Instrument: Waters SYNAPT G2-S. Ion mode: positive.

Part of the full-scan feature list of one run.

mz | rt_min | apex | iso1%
341.046 | 9.47 | 1.4e3 | -
199.107 | 9.47 | 8.6e2 | -
245.113 | 9.47 | 6.0e2 | -
284.121 | 9.47 | 5.9e2 | -
299.109 | 9.47 | 5.5e2 | -
279.092 | 9.47 | 4.8e2 | -
205.154 | 9.49 | 1.7e3 | -
283.132 | 9.49 | 9.2e2 | -
128.070 | 9.49 | 6.8e2 | -
223.144 | 9.49 | 6.0e2 | -
219.133 | 9.49 | 5.9e2 | -
290.133 | 9.49 | 3.7e2 | -
534.093 | 9.51 | 7.6e2 | -
283.127 | 9.51 | 7.2e2 | -
491.084 | 9.53 | 9.4e2 | -
507.059 | 9.53 | 8.8e2 | -
313.138 | 9.53 | 8.0e2 | 35
276.154 | 9.53 | 4.2e2 | -
142.085 | 9.53 | 3.6e2 | -
205.118 | 9.54 | 1.9e3 | -
197.138 | 9.54 | 5.5e2 | -
410.955 | 9.56 | 1.1e3 | -
432.925 | 9.56 | 8.1e2 | -
230.990 | 9.56 | 6.4e2 | -
328.957 | 9.56 | 5.5e2 | -
685.198 | 9.56 | 3.8e2 | -
138.964 | 9.58 | 3.8e2 | -
756.954 | 9.59 | 5.7e2 | -
352.998 | 9.59 | 5.2e2 | -
201.956 | 9.59 | 4.2e2 | -
574.503 | 9.59 | 3.9e2 | -
339.003 | 9.61 | 1.7e3 | -
739.006 | 9.61 | 1.6e3 | 121
634.008 | 9.61 | 1.6e3 | 24
195.030 | 9.61 | 1.3e3 | -
650.981 | 9.61 | 1.1e3 | -
547.979 | 9.61 | 9.7e2 | 45
682.496 | 9.61 | 9.1e2 | 72
646.987 | 9.61 | 8.4e2 | -
743.969 | 9.61 | 7.2e2 | 59
